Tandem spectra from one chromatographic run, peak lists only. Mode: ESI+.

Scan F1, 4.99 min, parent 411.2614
109.099:78 114.063:165 121.099:95 161.094:83 247.080:105 285.095:90 296.253:185 387.196:89 409.245:604 411.260:999

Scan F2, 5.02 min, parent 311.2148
81.070:241 95.083:280 107.084:347 109.099:203 119.083:229 121.098:228 135.114:279 141.125:591 278.242:482 296.252:999

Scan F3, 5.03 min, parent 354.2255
119.082:379 135.115:411 147.114:572 159.114:423 161.129:396 201.160:342 215.178:340 351.205:351 352.209:963 354.225:999

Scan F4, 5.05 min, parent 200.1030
80.049:37 106.064:152 107.071:141 108.043:177 109.050:999 110.054:56 149.092:38 176.976:47 185.080:73 200.103:283

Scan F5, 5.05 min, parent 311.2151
81.069:283 93.068:288 95.084:262 107.084:287 109.099:270 133.099:291 135.114:243 141.125:999 153.125:231 296.253:333

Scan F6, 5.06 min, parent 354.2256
95.085:311 107.084:332 133.099:434 135.114:454 147.114:391 159.115:318 161.131:467 335.210:328 352.210:480 354.227:999

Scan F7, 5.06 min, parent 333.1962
91.052:78 105.031:239 109.098:80 133.101:101 135.077:92 145.099:101 149.057:999 149.090:105 331.180:137 333.197:562

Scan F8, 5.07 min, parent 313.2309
107.084:181 109.100:190 127.110:172 135.115:212 141.125:999 149.057:322 151.109:173 153.125:195 169.120:218 277.210:180

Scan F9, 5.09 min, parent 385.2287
121.063:999 135.078:458 147.077:747 147.115:292 159.078:319 171.077:227 173.093:542 211.107:235 225.122:272 367.219:269

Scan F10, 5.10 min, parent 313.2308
81.069:187 93.068:163 105.032:224 107.084:170 109.100:153 135.116:230 141.125:999 149.057:448 153.125:177 277.210:179

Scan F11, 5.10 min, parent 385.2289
121.063:999 135.078:607 145.098:269 147.078:810 147.115:259 159.078:393 161.094:298 171.078:279 173.093:646 225.124:368

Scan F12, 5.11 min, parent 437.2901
141.064:400 249.142:34 418.322:37 434.249:34 435.261:999 437.290:320

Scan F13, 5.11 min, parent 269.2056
81.069:87 93.068:126 95.084:164 105.068:87 107.083:222 121.100:90 131.084:98 135.114:127 249.142:307 267.151:999

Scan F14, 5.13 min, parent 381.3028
121.063:271 135.079:277 147.078:231 151.073:550 163.073:622 257.184:215 275.194:454 292.222:384 346.267:971 363.293:999

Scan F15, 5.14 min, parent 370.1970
95.084:187 119.083:235 132.009:999 146.025:165 189.161:176 226.175:410 264.171:300 310.177:753 324.193:436 370.198:325

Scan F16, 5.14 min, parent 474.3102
86.059:114 147.115:102 357.271:470 358.272:109 439.272:215 456.300:324 457.301:160 471.313:91 472.308:90 474.309:999

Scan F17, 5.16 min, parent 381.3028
135.078:197 151.073:563 163.072:526 275.196:327 292.222:406 346.267:999 350.298:259 363.292:783 379.202:201 381.303:307

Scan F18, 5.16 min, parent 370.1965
119.084:218 132.009:999 145.100:232 196.203:324 226.176:398 264.173:296 310.176:493 324.191:350 355.255:674 370.194:264

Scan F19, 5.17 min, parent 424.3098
133.098:16 145.098:15 189.148:21 353.242:15 355.255:106 356.255:18 371.250:32 421.246:29 422.251:25 424.312:999

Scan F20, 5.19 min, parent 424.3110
119.083:29 133.100:28 355.255:202 356.256:48 371.250:34 373.262:31 421.246:70 422.249:45 422.302:26 424.312:999

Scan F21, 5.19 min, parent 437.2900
141.064:219 204.172:119 267.202:112 276.191:57 339.220:33 435.262:999 437.289:209

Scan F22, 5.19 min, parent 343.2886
93.068:50 95.083:58 105.032:114 121.100:54 133.099:64 149.093:52 162.111:83 163.073:139 240.229:999 241.231:158

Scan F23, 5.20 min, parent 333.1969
95.085:121 105.033:313 107.083:162 121.100:167 135.115:126 149.057:999 270.181:138 271.176:148 331.186:133 333.196:631

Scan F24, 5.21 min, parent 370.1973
105.068:141 107.084:120 119.084:159 132.009:999 146.024:130 264.173:310 310.177:561 324.193:390 355.256:249 370.199:330

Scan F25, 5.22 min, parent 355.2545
105.068:283 107.084:267 109.099:231 121.099:286 133.099:370 135.114:331 147.114:335 149.131:205 215.176:233 353.222:999

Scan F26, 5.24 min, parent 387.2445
97.063:378 109.063:469 121.063:333 145.099:315 147.079:382 199.144:304 323.231:999 333.214:330 351.225:671 369.235:571

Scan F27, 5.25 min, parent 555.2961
85.027:177 130.084:97 144.099:89 333.199:235 413.225:91 511.193:84 552.307:97 553.288:160 553.314:164 555.296:999

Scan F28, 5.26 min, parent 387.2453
97.063:606 109.063:690 123.078:343 145.099:368 199.145:301 323.230:999 324.235:252 333.215:308 351.225:631 369.236:564

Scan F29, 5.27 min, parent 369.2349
107.084:278 132.009:387 133.099:271 145.098:401 147.079:267 199.145:371 212.161:999 213.162:331 323.232:580 367.203:294

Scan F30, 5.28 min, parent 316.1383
105.032:246 124.074:149 149.057:741 180.099:999 204.029:119 222.040:276 240.049:330 242.069:104 258.061:202 314.337:313

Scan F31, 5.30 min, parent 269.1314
91.054:107 93.070:117 95.084:99 105.068:106 109.065:91 119.085:81 133.099:76 249.143:372 267.152:999 269.132:126

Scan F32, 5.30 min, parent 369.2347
109.064:233 119.084:261 132.009:999 133.100:253 145.099:302 163.109:246 199.145:318 310.180:307 323.230:502 367.201:289

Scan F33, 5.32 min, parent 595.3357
124.074:49 180.100:999 181.103:120 303.165:436 304.169:82 343.159:47 344.166:34 468.240:38 470.256:52

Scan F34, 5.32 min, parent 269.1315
93.067:90 95.085:106 107.084:113 119.082:84 128.979:101 133.099:119 165.051:88 249.141:192 267.152:999 269.134:100

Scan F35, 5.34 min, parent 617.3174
180.100:121 202.081:593 313.147:999 314.151:189 315.162:298 325.147:515 326.150:99 327.162:109 615.303:204 617.318:363

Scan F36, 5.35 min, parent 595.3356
124.074:44 180.099:999 181.103:120 303.165:385 304.168:73 305.179:34 343.159:34 470.255:46

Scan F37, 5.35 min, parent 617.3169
180.099:251 202.081:726 313.147:999 314.150:191 315.162:585 316.166:106 325.147:504 327.162:191 615.302:191 617.318:317

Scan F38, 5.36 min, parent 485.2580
162.110:999 163.113:85 180.099:174 197.078:88 324.158:40 426.186:114 427.187:31 483.252:48

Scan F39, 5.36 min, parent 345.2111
124.075:122 180.099:999 181.103:109 222.039:99 224.057:178 240.049:165 242.066:230 284.197:102 285.192:156 345.211:99

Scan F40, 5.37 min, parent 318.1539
95.084:102 124.075:87 180.100:999 181.104:132 206.045:117 222.041:173 224.056:227 240.051:240 242.067:266 258.060:99

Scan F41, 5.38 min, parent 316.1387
95.084:109 138.090:96 149.058:247 180.099:999 206.045:117 222.042:160 224.056:227 240.051:276 242.066:269 258.061:106

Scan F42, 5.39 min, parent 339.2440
124.074:62 138.089:45 180.099:999 181.103:144 206.046:123 222.040:75 224.055:250 240.050:131 242.066:273 258.061:56

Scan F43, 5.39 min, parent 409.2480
105.069:89 107.084:95 133.100:95 161.130:90 327.264:99 355.254:137 367.176:96 407.231:519 407.320:111 409.248:999

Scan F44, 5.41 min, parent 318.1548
95.084:147 121.098:160 135.115:108 138.091:136 149.058:113 180.100:999 206.047:201 224.055:280 240.051:152 242.067:398

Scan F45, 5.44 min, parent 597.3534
180.100:999 181.103:115 303.166:178 305.180:50 345.179:46 409.179:63 470.256:51 594.326:96 595.335:274 597.349:380

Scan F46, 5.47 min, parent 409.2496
107.084:36 109.100:35 114.090:39 133.099:34 147.116:42 269.133:36 271.225:43 355.257:45 407.234:135 409.250:999

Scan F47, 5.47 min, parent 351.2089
119.083:71 133.101:85 281.139:60 291.188:89 330.272:127 331.278:145 348.283:211 349.194:293 349.286:511 351.210:999

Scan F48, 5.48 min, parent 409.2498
114.090:55 121.099:29 131.117:35 133.101:34 147.115:28 159.115:27 269.132:41 348.283:29 407.235:117 409.250:999

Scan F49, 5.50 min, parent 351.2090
93.067:67 266.211:61 291.187:140 333.287:104 335.184:92 348.282:121 349.195:283 349.232:106 349.286:203 351.209:999

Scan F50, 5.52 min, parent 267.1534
79.054:92 93.070:108 105.067:92 131.085:70 133.099:127 149.096:71 224.125:83 249.143:360 265.140:81 267.153:999

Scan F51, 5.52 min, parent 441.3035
107.086:13 119.084:11 133.100:11 423.294:108 424.297:37 438.343:27 439.225:19 439.254:23 439.346:11 441.304:999

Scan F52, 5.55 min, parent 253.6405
133.101:200 159.115:219 161.130:205 178.100:253 187.105:293 196.110:335 206.113:256 215.118:523 224.121:999 233.128:191

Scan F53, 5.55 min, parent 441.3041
121.100:22 159.116:28 348.287:41 355.260:36 423.296:52 429.223:24 438.347:67 439.264:40 439.350:33 441.305:999

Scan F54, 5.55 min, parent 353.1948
93.069:109 105.069:108 133.100:111 157.099:91 159.116:94 231.086:221 335.185:336 337.247:153 351.209:750 353.195:999

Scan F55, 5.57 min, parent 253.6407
119.085:196 147.115:176 159.116:160 161.130:176 178.100:152 187.104:285 196.110:251 206.112:225 215.118:714 224.124:999

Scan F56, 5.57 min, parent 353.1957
119.085:136 133.100:144 147.117:133 199.146:142 291.189:138 319.237:152 335.186:163 337.249:303 351.209:999 353.195:604

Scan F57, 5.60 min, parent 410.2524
145.101:226 149.131:139 159.115:146 309.254:562 310.259:172 337.249:483 355.259:999 356.262:204 373.269:259 410.253:238

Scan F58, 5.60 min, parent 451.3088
145.101:216 309.254:803 310.258:256 337.249:404 355.259:999 356.263:334 373.268:347 413.261:904 449.247:326 449.278:356

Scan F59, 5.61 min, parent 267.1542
95.086:91 98.987:99 105.069:106 107.084:143 131.086:99 215.059:95 224.124:189 249.144:318 265.138:119 267.154:999

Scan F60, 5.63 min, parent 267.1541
93.070:115 98.984:87 105.068:86 107.085:115 109.101:99 215.056:81 224.123:152 249.143:222 265.264:81 267.154:999

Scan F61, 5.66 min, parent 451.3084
145.100:261 147.116:260 309.254:606 325.249:999 326.253:235 353.244:368 355.259:552 371.254:953 413.261:670 449.281:323

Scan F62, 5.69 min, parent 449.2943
145.101:108 147.116:295 307.239:126 325.249:999 326.253:295 335.234:155 353.244:401 371.254:850 372.258:221 447.266:192

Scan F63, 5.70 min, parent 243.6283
93.069:306 107.085:306 119.084:300 147.115:480 195.104:841 204.107:963 213.112:621 214.110:375 223.114:999 232.121:334

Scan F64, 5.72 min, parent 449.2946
145.100:108 147.116:273 307.239:124 325.249:999 326.253:266 335.233:169 353.244:393 354.246:106 371.254:837 372.258:241

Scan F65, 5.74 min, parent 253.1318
107.085:65 121.102:82 186.097:154 195.103:497 204.108:834 213.113:429 214.111:190 223.115:999 232.121:249 233.069:98

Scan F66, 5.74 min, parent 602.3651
197.153:491 353.243:413 408.238:999 408.739:642 417.243:330 426.248:517 426.750:328 445.221:798 446.223:275 599.330:269

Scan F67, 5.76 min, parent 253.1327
95.085:57 186.099:165 195.103:491 204.108:856 205.106:65 213.114:419 214.111:158 223.116:999 232.121:231 245.142:104

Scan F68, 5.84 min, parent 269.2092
79.055:139 81.070:209 93.070:225 95.049:124 107.085:189 135.081:235 145.101:145 166.122:203 249.144:318 267.155:999

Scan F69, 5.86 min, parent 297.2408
79.054:581 81.070:895 93.070:750 95.085:908 107.086:492 109.101:467 121.101:750 135.115:486 147.116:999 279.230:458

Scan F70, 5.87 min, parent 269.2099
81.071:116 107.085:147 119.085:112 121.102:133 135.081:140 135.117:111 141.127:107 166.123:114 249.147:238 267.155:999

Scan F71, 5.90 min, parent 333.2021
93.071:140 95.085:175 105.032:280 107.084:172 135.114:172 149.060:999 150.061:151 247.083:240 331.187:377 333.200:783

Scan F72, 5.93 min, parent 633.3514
85.028:114 130.086:103 144.102:59 335.216:73 337.102:78 357.276:129 411.249:65 631.342:157 631.375:126 633.351:999

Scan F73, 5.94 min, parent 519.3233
449.254:78 483.290:38 487.372:57 499.305:37 501.312:41 516.327:162 516.362:108 517.310:526 517.378:495 519.324:999

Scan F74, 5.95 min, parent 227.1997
81.070:84 93.069:87 95.048:145 95.084:81 105.035:580 109.100:82 160.991:190 179.002:377 197.012:679 215.022:999

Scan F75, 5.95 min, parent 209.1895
77.038:220 95.049:128 105.035:999 106.038:130 149.059:145 160.991:193 179.001:414 197.010:677 198.015:135 199.045:158

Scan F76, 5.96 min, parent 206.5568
77.039:161 95.049:270 105.034:999 106.036:79 117.000:111 160.990:322 165.992:68 179.002:678 197.011:893 198.014:71

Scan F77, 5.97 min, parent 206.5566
77.038:184 95.049:177 105.034:876 117.001:147 160.991:321 165.992:57 179.001:677 180.006:54 197.012:999 198.016:143

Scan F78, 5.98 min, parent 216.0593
77.039:136 95.049:151 105.034:889 106.037:61 117.001:81 160.991:311 179.001:621 184.004:38 197.012:999 198.017:47

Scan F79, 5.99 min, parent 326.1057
95.050:55 105.033:904 106.038:98 133.100:42 149.059:999 150.063:105 199.044:158 207.050:48 215.023:76 225.060:110

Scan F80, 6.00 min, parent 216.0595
56.967:38 77.039:108 95.049:128 105.034:999 106.038:54 117.001:59 160.991:281 179.002:560 180.004:31 197.012:876

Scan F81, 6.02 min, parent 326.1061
95.049:40 95.086:46 105.034:891 106.037:97 149.060:999 150.064:79 181.035:72 199.044:135 225.062:116 303.072:60

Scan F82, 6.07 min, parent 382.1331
93.068:209 133.102:221 165.092:705 317.162:239 355.213:280 357.247:442 373.225:286 379.245:358 380.249:240 382.133:999

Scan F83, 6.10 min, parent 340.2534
95.088:454 105.033:422 107.086:232 109.100:278 163.076:352 245.070:436 265.132:358 338.106:999 338.238:749 340.254:945

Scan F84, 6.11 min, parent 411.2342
81.071:53 95.087:43 107.084:47 133.101:54 135.117:41 159.118:50 294.241:45 373.227:86 409.252:104 411.234:999

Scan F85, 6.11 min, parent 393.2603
145.102:67 149.097:51 263.080:56 309.171:55 327.181:52 373.224:88 374.229:60 391.242:270 391.297:56 393.260:999

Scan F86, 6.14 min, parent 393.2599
95.086:31 107.086:18 147.117:18 299.152:68 300.158:25 317.163:66 355.214:20 391.210:35 391.245:101 393.261:999

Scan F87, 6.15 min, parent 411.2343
81.070:47 109.101:34 137.060:39 145.100:35 299.150:91 317.165:69 355.218:43 373.224:54 409.254:77 411.235:999

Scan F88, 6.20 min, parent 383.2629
81.070:107 95.086:120 109.100:109 281.144:173 299.152:999 300.155:150 317.164:921 318.165:158 381.225:160 381.260:142

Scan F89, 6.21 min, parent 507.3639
265.178:999 266.182:166 267.158:37 504.301:48 504.344:36 505.308:107

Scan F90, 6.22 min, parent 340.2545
81.071:207 95.087:257 105.034:506 133.102:245 299.155:730 317.164:498 322.277:226 338.108:478 338.235:358 340.256:999

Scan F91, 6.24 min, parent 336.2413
81.071:896 83.087:547 95.086:999 133.102:611 161.134:629 215.061:679 247.087:629 313.175:515 318.211:814 334.210:590

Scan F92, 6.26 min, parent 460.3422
86.061:82 412.320:53 413.302:57 430.332:47 442.331:100 443.318:121 444.319:56 457.313:58 458.323:90 460.342:999

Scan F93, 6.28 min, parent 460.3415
86.060:69 412.321:50 413.306:62 430.331:38 442.334:103 443.318:139 444.319:46 457.314:44 458.325:93 460.342:999

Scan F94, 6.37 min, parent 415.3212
107.086:422 109.102:476 133.102:680 161.098:578 161.134:748 173.098:570 175.113:604 297.222:456 397.312:999 413.291:779

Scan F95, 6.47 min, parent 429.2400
109.102:104 145.062:139 149.097:193 261.186:115 393.264:999 394.266:281 405.162:122 427.248:285 427.309:152 429.238:241

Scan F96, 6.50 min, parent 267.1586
79.055:89 121.104:81 136.933:166 154.944:114 172.953:83 184.077:117 190.966:121 223.210:106 249.147:261 267.158:999

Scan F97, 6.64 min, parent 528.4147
89.061:193 133.088:223 142.941:374 147.118:105 177.115:104 198.977:133 281.179:116 437.205:173 525.308:999 526.312:579

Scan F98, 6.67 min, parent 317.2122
95.087:47 105.035:327 106.040:49 107.087:42 109.105:43 133.105:45 147.117:48 149.062:999 150.064:69 317.212:293

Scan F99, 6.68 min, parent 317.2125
105.035:490 109.103:39 135.082:41 149.062:999 150.064:84 231.089:33 317.212:130

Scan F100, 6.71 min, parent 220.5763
77.040:125 95.052:153 105.035:887 106.038:99 160.994:206 179.004:507 197.015:682 215.026:999 216.028:99 217.081:80

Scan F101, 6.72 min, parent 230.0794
77.040:71 95.051:82 105.035:779 117.002:32 160.994:178 179.005:375 197.016:696 215.026:999

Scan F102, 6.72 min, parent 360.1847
105.035:769 106.038:62 163.078:999 164.082:102 215.026:33

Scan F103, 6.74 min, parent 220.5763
77.040:128 95.052:176 105.036:999 106.039:43 150.987:44 160.994:204 179.005:517 197.016:905 215.026:893 216.029:57

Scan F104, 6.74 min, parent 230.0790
77.040:81 95.051:106 105.036:798 106.039:46 117.003:47 160.994:224 179.005:472 197.015:735 215.026:999 216.029:38

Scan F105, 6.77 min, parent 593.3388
180.105:367 181.108:42 301.159:999 302.162:206 303.172:67 466.238:34

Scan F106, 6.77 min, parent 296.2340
81.036:523 81.072:326 93.072:485 95.050:346 95.088:364 107.087:382 133.104:414 151.115:999 165.131:501 277.219:351

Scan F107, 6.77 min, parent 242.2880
77.039:65 95.049:97 105.035:778 160.993:160 179.004:398 197.015:789 215.026:999 216.031:129 233.040:56 242.288:143

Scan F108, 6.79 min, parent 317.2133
83.089:40 95.087:61 105.035:428 106.040:43 149.062:999 150.066:108 180.107:66 215.023:48 254.081:39 317.214:716

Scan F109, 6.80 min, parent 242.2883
105.036:759 106.039:87 160.994:220 163.079:114 179.004:386 197.017:604 215.026:999 217.077:66 233.038:63 242.289:128

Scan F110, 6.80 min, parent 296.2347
79.056:382 81.035:918 81.072:507 91.056:391 93.071:405 95.050:672 107.088:407 133.103:505 151.115:999 165.131:800

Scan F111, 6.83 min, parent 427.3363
105.036:21 215.026:19 319.199:15 337.210:72 338.214:30 355.222:26 356.226:17 365.141:20 395.282:17 427.337:999

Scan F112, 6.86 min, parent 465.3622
109.103:304 121.103:320 133.102:287 139.114:539 147.120:323 155.014:240 163.151:317 291.237:370 463.307:999 465.363:342

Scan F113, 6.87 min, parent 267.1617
93.071:56 95.087:59 109.105:52 119.088:61 227.100:108 245.113:90 246.161:125 249.149:220 255.169:105 267.161:999

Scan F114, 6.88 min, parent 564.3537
89.062:43 133.088:55 177.116:43 247.210:30 407.211:33 451.237:30 561.404:999 561.493:151 562.407:372 562.497:73

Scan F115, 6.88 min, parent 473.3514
93.069:7 109.104:11 147.118:8 155.012:8 253.147:8 454.345:9 470.296:7 470.335:12 471.335:120 473.351:999

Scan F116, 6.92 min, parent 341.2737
95.088:17 105.036:169 106.038:13 107.090:13 147.123:18 163.079:190 164.082:18 337.210:37 339.259:26 341.273:999

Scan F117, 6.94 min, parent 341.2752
95.089:13 105.037:111 121.106:16 163.080:131 299.162:14 319.205:11 337.216:29 339.232:13 339.259:14 341.275:999

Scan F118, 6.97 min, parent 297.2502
79.058:449 81.072:411 93.073:496 95.088:999 107.089:380 109.104:594 135.121:427 155.149:415 169.128:860 245.076:384

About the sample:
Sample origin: Homo sapiens
Acquired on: impact
Study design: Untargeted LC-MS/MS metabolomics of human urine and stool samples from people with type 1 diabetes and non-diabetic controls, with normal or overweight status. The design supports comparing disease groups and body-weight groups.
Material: Urine
Method: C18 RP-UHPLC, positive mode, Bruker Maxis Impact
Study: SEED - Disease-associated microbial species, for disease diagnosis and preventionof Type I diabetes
